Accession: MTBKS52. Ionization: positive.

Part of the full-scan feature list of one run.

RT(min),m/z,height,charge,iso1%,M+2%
13.11,182.972,4.0e1,-,-,-
13.11,144.996,1.1e1,-,-,-
13.11,429.325,1.1e1,-,-,-
13.11,102.133,7.1e0,-,-,-
13.12,245.887,1.6e1,-,-,-
13.12,141.002,3.7e1,-,-,-
13.12,100.015,1.9e1,-,-,-
13.12,108.970,7.1e0,-,-,-
13.12,140.479,6.1e0,-,-,-
13.13,140.997,3.6e1,-,-,-
13.14,114.968,5.1e0,-,-,-
13.15,158.967,1.8e1,-,-,-
13.15,124.960,6.1e0,-,-,-
13.17,141.993,2.4e1,-,-,-
13.17,169.980,5.1e0,-,-,-
13.18,141.961,3.9e1,-,-,-
13.18,112.521,2.6e1,-,-,-
13.18,102.096,1.1e1,-,-,-
13.18,385.299,6.1e0,-,-,-
13.19,110.025,2.5e1,-,-,-
13.19,153.958,8.1e0,-,-,-
13.21,110.946,5.1e0,-,-,-
13.22,241.896,2.5e1,-,-,-
13.22,223.995,2.0e1,-,-,-
13.22,100.016,1.7e1,-,-,-
13.22,195.996,6.9e0,-,-,-
13.23,243.892,3.8e1,-,-,-
13.23,101.013,1.1e1,-,-,-
13.23,100.964,9.9e0,-,-,-
13.23,313.914,1.1e1,-,-,-
13.24,137.975,1.7e1,-,-,-
13.24,172.996,5.1e0,-,-,-
13.25,145.961,1.9e1,-,-,-
13.25,340.366,6.1e0,-,-,-
13.25,578.214,5.1e0,-,-,-
13.26,138.980,1.5e1,-,-,-
13.26,143.001,1.4e1,-,-,-
13.26,126.977,5.1e0,-,-,-
13.27,125.972,1.3e1,-,-,-
13.27,290.616,5.1e0,-,-,-
13.28,241.892,2.7e1,-,-,-
13.28,101.509,1.3e1,-,-,-
13.28,102.093,1.4e1,-,-,-
13.28,114.015,7.4e0,-,-,-
13.29,169.979,6.1e0,-,-,-
13.29,102.511,5.1e0,-,-,-
13.30,161.984,5.1e0,-,-,-
13.32,156.997,1.3e1,-,-,-
13.33,154.969,1.7e1,-,-,-
13.33,505.268,1.4e1,-,-,-
13.33,178.999,1.1e1,-,-,-
13.34,223.998,2.7e1,-,-,-
13.34,539.210,2.1e1,-,-,-
13.34,213.898,6.1e0,-,-,-
13.34,101.012,1.0e1,-,-,-
13.35,110.022,3.4e1,-,-,-
13.35,158.969,1.7e1,-,-,-
13.35,270.099,9.1e0,-,-,-
13.35,482.424,8.1e0,-,-,-
13.35,110.520,6.1e0,-,-,-
13.36,284.923,1.7e1,-,-,-
13.36,144.989,1.2e1,-,-,-
13.37,465.276,3.0e1,-,-,-
13.37,102.093,1.0e1,-,-,-
13.38,142.997,1.8e1,-,-,-
13.38,157.999,5.1e0,-,-,-
13.39,112.519,3.0e1,-,-,-
13.39,254.255,7.1e0,-,-,-
13.39,112.966,1.1e1,-,-,-
13.39,465.398,5.1e0,-,-,-
13.40,531.400,7.1e0,-,-,-
13.41,101.075,1.7e1,-,-,-
13.43,539.201,1.7e1,-,-,-
13.43,100.965,1.1e1,-,-,-
13.43,109.523,6.0e0,-,-,-
13.44,286.915,1.1e1,-,-,-
13.44,113.521,5.1e0,-,-,-
13.45,223.998,2.7e1,-,-,-
13.45,114.016,1.2e1,-,-,-
13.45,183.966,1.0e1,-,-,-
13.45,113.018,2.8e1,-,-,-
13.49,153.967,1.1e1,-,-,-
13.50,117.964,1.2e1,-,-,-
13.50,166.989,5.1e0,-,-,-
13.50,101.508,1.2e1,-,-,-
13.50,178.996,9.1e0,-,-,-
13.51,466.265,1.0e1,-,-,-
13.51,126.972,5.1e0,-,-,-
13.52,154.969,1.8e1,-,-,-
13.53,125.972,1.2e1,-,-,-
13.56,447.266,2.5e1,-,-,-
13.56,156.995,1.3e1,-,-,-
13.56,313.915,1.0e1,-,-,-
13.56,100.955,7.1e0,-,-,-
13.56,141.961,4.4e1,-,-,-
13.56,115.970,3.1e1,-,-,-
13.56,165.994,2.1e1,-,-,-
13.56,114.019,1.0e1,-,-,-
13.58,142.995,1.5e1,-,-,-
13.58,149.030,7.3e0,-,-,-
13.60,186.988,3.5e1,-,-,-
13.60,113.971,2.4e1,-,-,-
13.60,242.895,7.1e0,-,-,-
13.60,291.894,5.1e0,-,-,-
13.61,112.521,3.1e1,-,-,-
13.61,101.074,1.8e1,-,-,-
13.61,113.520,5.2e0,-,-,-
13.61,270.098,9.1e0,-,-,-
13.61,101.966,6.1e0,-,-,-
13.62,167.997,6.1e0,-,-,-
13.63,258.905,6.1e0,-,-,-
13.64,182.972,4.4e1,-,-,-
13.64,223.997,2.4e1,-,-,-
13.64,284.925,2.0e1,-,-,-
13.64,114.018,1.1e1,-,-,-
13.65,145.962,2.4e1,-,-,-
13.65,303.881,6.1e0,-,-,-
13.66,505.271,1.1e1,-,-,-
13.67,182.189,9.1e0,-,-,-
13.67,102.511,5.1e0,-,-,-
13.68,115.968,3.6e1,-,-,-
13.68,100.016,2.2e1,-,-,-
13.69,117.969,1.3e1,-,-,-
13.69,125.972,9.1e0,-,-,-
13.69,102.130,9.1e0,-,-,-
13.70,113.969,2.2e1,-,-,-
13.70,185.991,8.1e0,-,-,-
13.72,790.595,1.0e1,-,-,-
13.73,834.611,5.1e0,-,-,-
13.74,101.507,9.1e0,-,-,-
13.75,144.986,1.7e1,-,-,-
13.75,125.977,1.1e1,-,-,-
13.76,223.998,2.5e1,-,-,-
13.76,142.994,1.8e1,-,-,-
13.78,145.957,2.0e1,-,-,-
13.78,109.523,6.1e0,-,-,-
13.78,101.013,1.1e1,-,-,-
13.79,110.021,2.2e1,-,-,-
13.79,100.962,1.3e1,-,-,-
13.80,140.998,4.1e1,-,-,-
13.81,102.093,9.1e0,-,-,-
13.81,102.131,8.1e0,-,-,-
13.81,166.998,5.9e0,-,-,-
13.82,422.385,5.1e0,-,-,-
13.83,751.523,1.1e1,-,-,-
13.83,114.017,1.1e1,-,-,-
13.86,110.023,2.8e1,-,-,-
13.86,158.973,1.6e1,-,-,-
13.88,186.985,3.3e1,-,-,-
13.88,165.995,2.1e1,-,-,-
13.88,101.015,8.2e0,-,-,-
13.89,100.013,1.6e1,-,-,-
13.89,663.481,1.0e1,-,-,-
13.90,141.000,3.8e1,-,-,-
13.90,110.020,2.1e1,-,-,-
13.90,224.997,8.1e0,-,-,-
13.90,140.471,5.1e0,-,-,-
13.91,101.012,1.2e1,-,-,-
13.92,243.890,4.4e1,-,-,-
13.92,182.191,8.1e0,-,-,-
13.92,109.520,5.1e0,-,-,-
13.94,161.974,6.1e0,-,-,-
13.95,145.960,2.6e1,-,-,-
13.95,149.026,7.5e0,-,-,-
13.96,183.973,9.1e0,-,-,-
13.97,604.587,9.1e0,-,-,-
13.97,102.138,7.1e0,-,-,-
13.98,185.988,9.1e0,-,-,-
13.99,101.072,2.3e1,-,-,-
14.00,284.918,2.1e1,-,-,-
14.00,313.911,1.2e1,-,-,-
14.00,286.913,1.0e1,-,-,-
14.01,101.967,1.0e1,-,-,-
14.03,241.892,2.0e1,-,-,-
14.03,688.686,7.1e0,-,-,-
14.04,244.902,1.1e1,-,-,-
14.04,100.958,7.1e0,-,-,-
14.05,142.993,1.7e1,-,-,-
14.05,550.517,6.1e0,-,-,-
14.05,113.972,1.8e1,-,-,-
14.05,614.492,1.3e1,-,-,-
14.05,101.013,1.0e1,-,-,-
14.05,746.592,1.0e1,-,-,-
14.06,223.996,3.2e1,-,-,-
14.06,355.288,7.1e0,-,-,-
14.06,291.891,6.6e0,-,-,-
14.07,707.510,7.1e0,-,-,-
14.07,927.262,6.1e0,-,-,-
14.07,580.580,6.1e0,-,-,-
14.08,466.270,1.8e1,-,-,-
14.09,101.511,1.1e1,-,-,-
14.09,149.026,8.1e0,-,-,-
14.10,100.014,2.1e1,-,-,-
14.10,352.327,1.1e1,-,-,-
14.10,100.964,1.0e1,-,-,-
14.11,186.988,3.2e1,-,-,-
14.11,541.211,1.0e1,-,-,-
14.11,502.453,7.1e0,-,-,-
14.11,245.891,2.4e1,-,-,-
14.11,606.617,8.1e0,-,-,-
